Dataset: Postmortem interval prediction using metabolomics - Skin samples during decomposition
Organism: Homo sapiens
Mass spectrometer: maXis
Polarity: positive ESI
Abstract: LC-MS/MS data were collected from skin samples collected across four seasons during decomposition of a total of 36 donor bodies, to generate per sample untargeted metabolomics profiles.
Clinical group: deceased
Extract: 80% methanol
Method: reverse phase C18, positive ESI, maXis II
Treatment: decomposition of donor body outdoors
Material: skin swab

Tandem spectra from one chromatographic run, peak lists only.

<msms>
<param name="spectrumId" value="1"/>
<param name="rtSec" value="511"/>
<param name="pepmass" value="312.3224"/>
<masses>149.060 172.947 209.118 211.162 252.186 257.173 267.026 275.018 293.167 293.283 310.176 312.322</masses>
<heights>10.1 4.5 6.4 8.7 9.7 6.2 12.3 2.2 4.8 5.1 8.4 100.0</heights>
</msms>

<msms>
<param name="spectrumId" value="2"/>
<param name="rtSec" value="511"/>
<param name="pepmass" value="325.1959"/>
<masses>97.107 121.104 173.132 205.137 209.137 265.242 273.178 284.285 323.317 325.191</masses>
<heights>18.8 10.8 18.5 9.4 13.6 14.2 9.9 16.2 8.8 100.0</heights>
</msms>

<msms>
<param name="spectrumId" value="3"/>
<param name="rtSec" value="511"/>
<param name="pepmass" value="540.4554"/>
<masses>94.069 95.051 138.083 156.068 156.107 157.101 173.080 174.079 193.132 211.097 271.284 282.283 350.295 385.346 413.283 522.461 523.437 540.462</masses>
<heights>13.0 11.3 10.9 10.7 11.1 11.9 10.7 12.6 9.9 10.5 10.9 9.3 9.9 9.1 9.1 11.5 15.4 100.0</heights>
</msms>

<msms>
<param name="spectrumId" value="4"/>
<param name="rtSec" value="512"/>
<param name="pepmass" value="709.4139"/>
<masses>109.097 183.116 199.125 239.225 273.224 303.176 318.255 365.131 413.282 475.330 580.204 653.352 693.536 696.548 707.273 707.407 707.499 709.407</masses>
<heights>15.6 14.9 16.5 17.8 12.4 12.8 14.0 79.6 28.8 14.4 14.0 22.7 12.6 15.3 12.6 18.3 26.3 100.0</heights>
</msms>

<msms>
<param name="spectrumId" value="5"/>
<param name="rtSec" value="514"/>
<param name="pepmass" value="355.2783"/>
<masses>97.094 222.053 255.882 270.114 284.193 353.268 353.302</masses>
<heights>71.6 100.0 35.1 54.1 41.9 39.2 66.2</heights>
</msms>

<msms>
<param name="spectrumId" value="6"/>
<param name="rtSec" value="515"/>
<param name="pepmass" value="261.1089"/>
<masses>125.097 201.118 207.140</masses>
<heights>85.4 100.0 85.4</heights>
</msms>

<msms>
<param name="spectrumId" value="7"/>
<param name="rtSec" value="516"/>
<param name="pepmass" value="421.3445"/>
<masses>109.100 121.100 148.122 149.124 159.122 173.134 180.985 185.146 191.077 191.166 211.150 217.156 217.192 225.193 243.149 325.863 402.651 419.322</masses>
<heights>31.8 38.5 30.8 34.9 42.0 39.0 51.3 32.3 39.0 34.9 29.7 100.0 32.8 36.4 51.8 31.8 42.0 30.2</heights>
</msms>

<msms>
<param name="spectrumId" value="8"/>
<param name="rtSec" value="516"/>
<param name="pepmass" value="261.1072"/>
<masses>109.097 261.107</masses>
<heights>13.7 100.0</heights>
</msms>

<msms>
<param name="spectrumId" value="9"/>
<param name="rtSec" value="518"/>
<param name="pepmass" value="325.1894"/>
<masses>105.058 146.000 159.112 214.210 241.197 256.240 266.261 289.059 321.959</masses>
<heights>46.6 69.9 100.0 71.3 50.7 48.0 79.4 52.1 39.7</heights>
</msms>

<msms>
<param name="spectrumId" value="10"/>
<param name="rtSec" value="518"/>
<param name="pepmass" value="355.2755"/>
<masses>159.119 183.098 222.046 223.157 223.203 231.081 283.236 297.269 314.026 319.191 338.325 353.308</masses>
<heights>68.5 100.0 52.1 30.1 61.7 17.8 63.0 60.3 74.0 100.0 82.2 46.6</heights>
</msms>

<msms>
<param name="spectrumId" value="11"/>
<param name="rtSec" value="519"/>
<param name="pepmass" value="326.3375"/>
<masses>99.079 219.197 242.238 269.125 283.265 285.276 303.275 326.341</masses>
<heights>14.2 19.4 21.6 13.9 8.9 12.3 12.3 100.0</heights>
</msms>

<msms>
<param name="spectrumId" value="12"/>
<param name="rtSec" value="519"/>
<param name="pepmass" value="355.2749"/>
<masses>128.155 147.083 167.170 193.188 240.067 353.144 355.280</masses>
<heights>10.4 5.7 16.8 18.6 7.7 14.4 100.0</heights>
</msms>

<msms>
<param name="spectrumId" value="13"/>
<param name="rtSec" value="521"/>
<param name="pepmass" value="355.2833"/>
<masses>136.128 159.119 255.221 277.263 313.302 314.285 355.279</masses>
<heights>5.9 16.1 16.1 8.5 17.7 14.8 100.0</heights>
</msms>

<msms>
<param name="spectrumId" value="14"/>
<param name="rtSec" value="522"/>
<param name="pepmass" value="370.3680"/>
<masses>100.074 111.080 121.103 142.108 165.968 171.062 182.158 235.233 241.206 287.185 317.314 352.353 366.023 368.255 370.363</masses>
<heights>10.4 9.1 10.2 10.6 8.4 6.7 11.0 9.3 9.1 5.8 5.8 9.1 3.4 2.0 100.0</heights>
</msms>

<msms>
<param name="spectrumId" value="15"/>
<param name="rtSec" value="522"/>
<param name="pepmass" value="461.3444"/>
<masses>180.084 203.177 207.175 233.108 265.220 277.227 303.233 304.154 325.309 373.297 443.319 443.361 445.117 445.154 445.346 459.035 459.302 459.353</masses>
<heights>72.7 62.1 92.4 68.2 74.2 66.7 69.7 84.8 43.9 57.6 66.7 84.8 71.2 43.9 95.4 57.6 86.4 100.0</heights>
</msms>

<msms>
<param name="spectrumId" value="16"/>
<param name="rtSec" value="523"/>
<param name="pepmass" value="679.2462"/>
<masses>92.021 98.062 179.061 232.141 337.102 365.130 366.127 397.201 403.352 427.285 635.491 646.513 663.521 664.605 677.355 677.419 677.470 677.541</masses>
<heights>16.0 13.2 13.2 12.0 63.1 100.0 27.3 15.3 12.7 14.6 14.6 13.2 13.2 16.0 18.2 12.9 19.4 17.0</heights>
</msms>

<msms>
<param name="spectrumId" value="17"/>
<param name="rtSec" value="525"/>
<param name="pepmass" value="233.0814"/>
<masses>233.076</masses>
<heights>100.0</heights>
</msms>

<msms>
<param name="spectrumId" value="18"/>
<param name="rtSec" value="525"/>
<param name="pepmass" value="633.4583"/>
<masses>152.072 179.182 211.098 212.094 277.228 285.195 299.129 303.202 309.205 339.289 444.350 445.343 463.348 464.360 597.324 600.462 630.494 631.462</masses>
<heights>53.6 89.7 57.8 49.5 65.0 57.8 53.6 58.8 50.5 54.7 51.6 100.0 95.9 83.5 69.1 52.6 69.1 89.7</heights>
</msms>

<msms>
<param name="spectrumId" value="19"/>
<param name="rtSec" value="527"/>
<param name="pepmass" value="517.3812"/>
<masses>95.091 109.062 158.130 159.092 177.134 190.041 195.141 206.114 233.070 233.116 234.117 235.132 251.114 285.156 297.255 515.329 515.374 517.374</masses>
<heights>5.6 7.2 4.7 6.9 5.4 4.4 5.4 6.1 8.8 100.0 22.4 5.8 5.1 5.1 4.3 9.5 4.4 73.3</heights>
</msms>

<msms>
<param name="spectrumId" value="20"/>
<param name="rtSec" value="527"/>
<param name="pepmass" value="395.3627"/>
<masses>93.066 97.099 115.070 127.042 141.151 147.119 164.160 173.136 189.167 193.194 227.180 239.139 241.177 268.278 289.285 337.106 377.342 393.312</masses>
<heights>40.0 29.7 52.6 25.1 30.3 26.3 29.1 32.6 51.4 27.4 46.9 29.1 30.9 26.3 25.1 70.8 25.7 100.0</heights>
</msms>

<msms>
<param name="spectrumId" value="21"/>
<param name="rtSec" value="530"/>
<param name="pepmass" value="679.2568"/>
<masses>327.071 337.107 365.134 366.141 366.157 383.119 384.147 439.219 495.249 496.274 551.255 551.316 607.375 608.395 663.375 663.442 664.387 664.462</masses>
<heights>23.5 54.1 100.0 15.4 14.9 19.1 15.3 21.8 36.1 17.7 17.0 28.6 30.7 17.5 16.8 80.4 23.3 42.5</heights>
</msms>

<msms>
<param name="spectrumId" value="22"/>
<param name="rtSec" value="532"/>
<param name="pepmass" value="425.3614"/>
<masses>109.103 121.105 127.075 147.113 162.977 180.937 180.991 189.174 199.006 201.162 205.200 259.250 261.113 311.124 367.185 367.300 414.257 423.371</masses>
<heights>37.8 22.9 24.4 24.9 31.3 36.8 43.3 22.9 36.3 28.9 54.2 24.4 23.4 100.0 35.3 26.9 29.9 22.9</heights>
</msms>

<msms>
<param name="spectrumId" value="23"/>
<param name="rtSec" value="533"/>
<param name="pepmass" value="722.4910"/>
<masses>327.078 328.087 383.131 439.201 440.211 495.265 496.276 497.278 551.324 552.329 607.381 608.394 663.310 663.454 664.458 665.418 665.463 685.441</masses>
<heights>9.5 3.4 9.9 21.2 7.0 28.1 10.4 2.9 22.6 6.6 21.1 8.4 5.4 100.0 43.5 6.3 8.9 14.5</heights>
</msms>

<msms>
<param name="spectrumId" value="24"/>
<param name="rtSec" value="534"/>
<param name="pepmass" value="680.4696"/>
<masses>327.078 337.052 337.104 365.075 365.133 366.135 383.137 439.200 440.200 495.264 496.282 551.333 607.377 608.400 663.371 663.448 664.463 665.469</masses>
<heights>22.2 19.8 62.0 17.3 100.0 32.1 19.3 25.1 20.8 46.2 28.0 23.0 30.8 24.7 33.5 80.5 37.1 18.2</heights>
</msms>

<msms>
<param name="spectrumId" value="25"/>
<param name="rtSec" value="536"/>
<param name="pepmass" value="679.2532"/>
<masses>93.076 227.204 233.173 243.214 322.026 337.106 338.050 338.116 365.138 366.076 366.145 377.240 383.145 551.327 664.447 676.568 677.411 677.555</masses>
<heights>9.1 9.3 9.7 9.7 9.6 78.5 9.1 22.2 100.0 13.1 38.2 9.9 12.2 13.9 15.8 9.7 15.4 11.5</heights>
</msms>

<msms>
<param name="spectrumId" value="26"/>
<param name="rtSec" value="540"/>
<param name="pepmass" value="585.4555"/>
<masses>111.094 123.113 161.097 171.138 193.132 199.119 207.100 255.223 271.259 289.270 296.166 318.160 397.367 411.362 412.354 412.379 526.398 583.442</masses>
<heights>30.3 25.5 25.1 19.4 20.3 16.1 26.0 28.8 18.8 16.4 17.6 16.7 26.4 100.0 18.8 23.6 17.6 33.3</heights>
</msms>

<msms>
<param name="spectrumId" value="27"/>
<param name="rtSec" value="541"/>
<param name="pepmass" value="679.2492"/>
<masses>157.107 245.149 259.244 309.281 337.094 338.099 338.125 365.135 366.103 366.138 378.284 383.125 469.373 500.514 521.421 635.493 663.462 676.478</masses>
<heights>7.9 7.1 7.0 7.6 38.4 14.7 8.8 100.0 9.6 18.7 7.0 8.5 7.7 7.0 8.3 6.4 8.9 7.0</heights>
</msms>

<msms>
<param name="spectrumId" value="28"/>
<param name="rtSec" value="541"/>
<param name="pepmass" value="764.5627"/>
<masses>115.078 209.118 225.113 283.174 283.218 283.266 284.239 287.121 391.242 393.269 431.267 482.296 507.370 604.433 632.515 746.594 762.621 764.553</masses>
<heights>7.5 6.1 6.3 7.1 5.9 11.0 5.8 7.9 6.2 7.4 7.0 8.5 13.3 5.9 6.4 7.5 7.8 100.0</heights>
</msms>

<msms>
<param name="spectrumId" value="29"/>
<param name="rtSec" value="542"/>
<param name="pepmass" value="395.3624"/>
<masses>79.054 81.072 111.126 119.091 125.140 165.057 179.146 183.056 185.132 199.146 267.206 273.267 337.057 337.109 340.305 370.857 379.307 395.357</masses>
<heights>19.1 15.4 13.5 18.4 15.7 14.0 15.7 15.2 14.7 14.5 19.6 15.7 16.2 25.0 14.0 13.7 16.2 100.0</heights>
</msms>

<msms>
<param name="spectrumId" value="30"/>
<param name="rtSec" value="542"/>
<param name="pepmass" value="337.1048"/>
<masses>97.066 97.105 115.112 319.180 319.259 321.270 321.309</masses>
<heights>72.0 80.0 25.3 56.0 34.7 21.3 100.0</heights>
</msms>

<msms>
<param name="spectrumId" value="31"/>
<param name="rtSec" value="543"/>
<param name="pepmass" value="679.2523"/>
<masses>167.110 243.099 255.237 267.120 291.198 337.106 338.053 338.109 365.056 365.132 366.084 366.133 367.140 407.281 509.368 591.350 677.410 677.485</masses>
<heights>5.4 7.2 5.3 11.4 7.1 56.5 5.7 20.7 8.8 100.0 5.9 19.0 6.8 6.5 6.2 6.0 7.4 12.1</heights>
</msms>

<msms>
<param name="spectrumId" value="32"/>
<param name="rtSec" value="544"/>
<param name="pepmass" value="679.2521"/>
<masses>105.069 197.208 303.283 337.076 337.109 338.102 339.109 345.248 359.012 361.221 364.894 365.027 365.071 365.133 366.133 397.291 507.393 677.476</masses>
<heights>9.5 8.0 10.3 20.2 37.1 12.4 9.0 9.0 10.6 9.9 8.6 10.9 8.0 100.0 33.4 13.0 9.6 24.8</heights>
</msms>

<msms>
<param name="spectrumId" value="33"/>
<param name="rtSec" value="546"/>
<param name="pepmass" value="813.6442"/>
<masses>117.091 153.095 183.219 197.113 309.286 337.078 406.252 499.345 500.343 501.267 505.347 652.472 809.638 809.683 810.582 811.421 811.612 813.638</masses>
<heights>4.9 4.6 4.4 2.9 6.3 3.6 3.1 10.9 5.3 3.3 3.4 2.9 4.3 3.2 4.8 3.1 9.3 100.0</heights>
</msms>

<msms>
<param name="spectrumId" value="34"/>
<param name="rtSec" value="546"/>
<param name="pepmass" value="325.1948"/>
<masses>137.114 289.194 325.192</masses>
<heights>5.2 14.4 100.0</heights>
</msms>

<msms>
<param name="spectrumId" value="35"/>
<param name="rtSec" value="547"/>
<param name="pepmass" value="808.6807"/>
<masses>87.040 117.088 125.096 157.125 167.064 177.115 273.148 276.225 283.193 283.263 284.263 291.228 337.088 448.293 466.294 527.310 547.315 806.560</masses>
<heights>6.8 5.6 4.8 6.1 5.2 10.4 5.5 5.9 7.8 100.0 30.0 5.7 5.0 6.8 6.0 6.6 6.4 9.3</heights>
</msms>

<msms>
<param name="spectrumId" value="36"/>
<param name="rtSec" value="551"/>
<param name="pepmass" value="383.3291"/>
<masses>111.099 132.085 161.059 163.109 163.140 177.120 203.176 239.170 247.211 247.235 258.205 270.318 325.292 340.286 365.303 381.122 381.231 383.332</masses>
<heights>9.8 9.3 7.1 10.4 16.0 10.4 8.5 7.0 8.8 8.3 9.3 7.3 8.8 7.5 13.6 7.3 7.5 100.0</heights>
</msms>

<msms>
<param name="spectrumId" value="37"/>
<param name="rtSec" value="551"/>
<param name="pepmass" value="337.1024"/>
<masses>97.100 113.096 121.098 149.080 163.138 258.762 301.072 303.214 321.302 335.178 337.104</masses>
<heights>2.2 3.6 2.3 2.5 3.6 1.5 1.3 2.9 3.5 3.0 100.0</heights>
</msms>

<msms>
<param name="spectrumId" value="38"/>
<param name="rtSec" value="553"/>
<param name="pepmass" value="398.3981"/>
<masses>109.101 111.068 113.126 148.128 151.149 157.131 161.145 217.192 229.191 281.235 316.296 339.104 351.787 370.379 395.341 396.280 396.312 396.376</masses>
<heights>34.2 24.0 21.4 24.5 27.5 35.7 20.4 27.5 19.9 33.1 19.4 24.5 27.0 24.0 19.4 20.9 26.5 100.0</heights>
</msms>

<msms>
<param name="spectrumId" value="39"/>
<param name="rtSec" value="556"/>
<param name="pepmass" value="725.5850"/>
<masses>151.147 261.193 284.258 305.251 307.252 309.271 327.092 366.157 383.380 405.270 408.307 411.350 412.329 413.279 480.353 546.435 723.563 725.580</masses>
<heights>6.0 5.7 6.6 6.0 6.8 10.8 5.8 7.8 8.0 5.9 6.3 10.1 6.0 5.8 7.4 6.9 34.9 100.0</heights>
</msms>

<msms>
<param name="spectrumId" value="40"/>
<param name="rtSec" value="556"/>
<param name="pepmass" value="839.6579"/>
<masses>227.186 260.220 261.217 283.264 309.275 310.277 556.336 662.509 662.554 662.610 663.635 680.524 680.618 681.602 836.647 836.709 837.682 839.655</masses>
<heights>9.0 7.2 6.3 13.7 8.3 7.0 5.6 6.7 6.5 23.9 7.3 6.7 35.7 15.1 5.5 7.6 6.6 100.0</heights>
</msms>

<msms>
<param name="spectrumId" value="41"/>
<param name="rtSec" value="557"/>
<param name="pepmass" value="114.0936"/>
<masses>110.103 114.094</masses>
<heights>4.7 100.0</heights>
</msms>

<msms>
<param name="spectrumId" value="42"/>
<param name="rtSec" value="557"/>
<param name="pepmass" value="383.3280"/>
<masses>133.104 137.136 157.099 171.134 187.150 245.232 247.186 249.035 255.203 259.243 297.859 325.114 383.327</masses>
<heights>14.8 11.4 8.5 10.3 11.6 9.6 3.7 9.0 7.2 9.0 8.1 7.4 100.0</heights>
</msms>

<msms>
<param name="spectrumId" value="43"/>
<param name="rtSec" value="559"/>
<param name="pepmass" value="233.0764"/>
<masses>232.128 233.025 233.076 233.573</masses>
<heights>8.0 15.3 100.0 4.7</heights>
</msms>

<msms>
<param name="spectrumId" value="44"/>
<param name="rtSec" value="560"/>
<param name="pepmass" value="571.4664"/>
<masses>117.095 141.092 169.103 175.142 179.140 181.121 189.126 233.175 236.175 252.185 337.096 387.217 411.256 411.360 412.299 412.338 412.371 413.358</masses>
<heights>8.1 10.6 9.0 13.6 8.4 10.4 11.4 10.7 8.4 11.4 7.4 12.5 10.3 100.0 16.1 10.9 25.9 13.1</heights>
</msms>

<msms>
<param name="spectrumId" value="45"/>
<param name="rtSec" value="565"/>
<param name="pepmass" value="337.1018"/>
<masses>198.179 276.235 321.311 337.101</masses>
<heights>2.7 2.3 3.9 100.0</heights>
</msms>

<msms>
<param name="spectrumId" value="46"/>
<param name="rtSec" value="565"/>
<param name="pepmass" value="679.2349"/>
<masses>123.080 149.132 167.085 217.092 224.169 251.236 257.165 283.263 284.237 337.101 356.194 365.131 366.140 367.101 663.422 676.603 677.512 677.609</masses>
<heights>6.5 4.0 4.4 5.6 4.3 5.2 3.9 31.7 6.9 40.1 4.1 100.0 16.2 4.6 5.2 11.5 13.5 13.9</heights>
</msms>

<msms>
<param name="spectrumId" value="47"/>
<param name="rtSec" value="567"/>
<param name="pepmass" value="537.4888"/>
<masses>97.104 106.077 109.103 111.090 121.090 153.167 175.141 179.131 216.793 225.112 263.237 280.234 281.222 318.797 426.814 518.523 535.328 537.482</masses>
<heights>19.1 6.1 14.9 7.8 6.1 6.7 8.9 10.9 6.0 5.5 9.6 8.1 10.0 5.9 7.3 6.1 6.2 100.0</heights>
</msms>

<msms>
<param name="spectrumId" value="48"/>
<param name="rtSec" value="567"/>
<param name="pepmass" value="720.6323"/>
<masses>99.077 133.089 141.070 178.074 213.161 233.161 255.081 257.188 273.210 283.214 283.264 284.243 284.265 285.270 361.239 612.388 718.523 720.630</masses>
<heights>10.1 8.4 6.5 5.5 5.9 9.3 5.6 6.5 7.1 13.7 100.0 7.8 13.6 6.2 6.5 7.3 7.3 46.5</heights>
</msms>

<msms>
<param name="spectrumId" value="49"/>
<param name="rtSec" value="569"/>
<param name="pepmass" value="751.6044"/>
<masses>174.094 175.135 177.115 227.193 228.191 249.122 262.253 283.263 299.213 312.197 365.208 442.304 465.297 553.346 629.196 748.649 749.556 751.605</masses>
<heights>4.2 3.7 3.9 5.6 5.7 3.9 5.0 6.1 4.0 3.7 3.9 3.7 4.0 4.0 3.7 4.5 5.1 100.0</heights>
</msms>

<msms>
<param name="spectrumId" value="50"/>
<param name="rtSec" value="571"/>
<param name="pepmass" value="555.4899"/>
<masses>97.101 99.122 107.085 123.084 127.111 139.114 162.142 165.124 169.126 197.156 245.232 263.228 281.245 282.227 299.259 300.254 301.269 537.467</masses>
<heights>23.2 8.6 10.1 12.4 9.5 10.7 9.4 9.8 11.3 19.3 19.8 31.7 100.0 18.2 66.0 20.5 10.5 20.9</heights>
</msms>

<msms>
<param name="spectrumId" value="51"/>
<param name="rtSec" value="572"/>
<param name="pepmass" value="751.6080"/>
<masses>89.058 163.078 175.990 185.119 253.174 283.263 309.277 310.266 347.250 380.265 411.338 411.373 412.346 437.335 747.685 748.676 750.086 751.600</masses>
<heights>3.5 3.1 4.5 2.9 2.7 3.0 7.0 5.4 2.5 2.4 4.6 2.8 2.4 2.6 2.4 4.1 2.5 100.0</heights>
</msms>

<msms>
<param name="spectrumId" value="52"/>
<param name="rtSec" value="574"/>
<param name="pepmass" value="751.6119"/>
<masses>109.106 159.107 178.106 227.218 270.237 283.225 309.272 310.264 321.207 323.152 411.327 469.338 474.375 572.563 748.639 749.549 749.617 751.606</masses>
<heights>2.6 2.4 3.2 2.4 3.0 3.1 4.7 3.1 3.0 3.8 3.8 4.0 2.5 2.7 2.9 2.5 3.6 100.0</heights>
</msms>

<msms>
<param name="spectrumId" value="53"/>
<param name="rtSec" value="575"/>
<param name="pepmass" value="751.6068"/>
<masses>137.051 197.049 204.162 207.131 224.135 227.203 269.248 284.257 309.277 310.283 311.279 313.306 345.183 421.380 733.655 749.525 749.572 751.606</masses>
<heights>2.3 2.1 2.1 2.2 2.1 3.6 2.8 3.4 2.1 3.4 3.8 2.1 2.1 2.2 2.1 2.1 2.6 100.0</heights>
</msms>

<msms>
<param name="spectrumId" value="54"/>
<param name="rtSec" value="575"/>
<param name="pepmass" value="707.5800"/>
<masses>117.083 199.139 233.183 273.183 276.234 283.258 284.266 305.119 305.159 310.296 337.080 365.134 366.133 371.248 395.375 704.587 705.569 707.577</masses>
<heights>4.6 4.4 4.4 5.9 4.4 7.6 8.6 4.6 4.6 4.6 4.9 54.4 4.2 4.3 6.7 5.9 9.2 100.0</heights>
</msms>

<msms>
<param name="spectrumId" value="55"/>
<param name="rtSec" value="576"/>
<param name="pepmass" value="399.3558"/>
<masses>121.101 177.154 177.172 178.123 191.172 194.201 205.171 221.232 231.128 235.252 237.248 239.234 241.200 259.237 268.093 291.246 379.225 397.281</masses>
<heights>78.8 42.3 100.0 63.5 82.4 50.6 45.9 70.6 48.2 87.0 61.2 48.2 69.4 43.5 36.5 38.8 48.2 82.4</heights>
</msms>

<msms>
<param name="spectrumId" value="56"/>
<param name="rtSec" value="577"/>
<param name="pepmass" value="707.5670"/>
<masses>186.124 193.147 283.258 284.268 309.213 309.271 313.269 343.206 365.080 365.123 366.136 367.188 399.172 407.111 425.323 437.317 677.392 705.607</masses>
<heights>13.9 10.7 18.7 21.6 8.7 9.4 13.9 12.4 11.2 100.0 38.5 8.7 8.9 8.9 12.0 11.0 9.0 8.9</heights>
</msms>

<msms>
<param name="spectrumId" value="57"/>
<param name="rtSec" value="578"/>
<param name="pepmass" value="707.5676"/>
<masses>109.070 175.132 210.986 270.234 284.266 296.192 365.030 365.138 366.151 426.330 438.361 439.314 687.591 693.592 704.507 704.605 705.596 707.578</masses>
<heights>4.5 7.7 4.6 5.1 7.6 4.6 7.1 58.8 7.0 9.4 4.9 4.8 4.6 5.0 5.2 9.0 5.0 100.0</heights>
</msms>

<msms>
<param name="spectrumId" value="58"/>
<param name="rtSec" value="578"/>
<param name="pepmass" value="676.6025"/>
<masses>219.165 227.190 263.191 271.152 271.243 283.264 284.260 292.145 337.009 337.087 362.228 365.116 365.139 366.130 615.544 615.574 674.505 676.598</masses>
<heights>8.9 11.6 6.6 7.4 6.9 100.0 25.9 7.8 14.8 71.5 6.9 59.0 58.3 13.8 8.2 7.7 8.6 57.0</heights>
</msms>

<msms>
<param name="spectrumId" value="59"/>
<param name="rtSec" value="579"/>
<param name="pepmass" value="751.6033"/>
<masses>117.072 158.986 231.177 233.152 261.134 283.260 309.277 310.279 388.260 411.363 455.366 481.208 491.275 582.305 748.652 749.501 749.584 751.602</masses>
<heights>4.0 3.8 3.0 3.7 3.2 2.9 3.5 5.1 2.9 4.0 3.2 3.3 3.1 4.0 6.1 3.6 2.9 100.0</heights>
</msms>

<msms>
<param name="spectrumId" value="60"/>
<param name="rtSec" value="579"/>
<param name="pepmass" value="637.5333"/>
<masses>121.104 167.107 205.119 262.260 267.160 275.150 295.185 309.279 340.290 365.152 393.310 422.296 505.292 617.515 617.613 635.508 635.551 637.536</masses>
<heights>7.9 6.8 11.0 7.2 5.3 5.7 5.3 13.2 5.7 9.8 6.5 5.7 7.2 6.9 5.6 8.6 9.0 100.0</heights>
</msms>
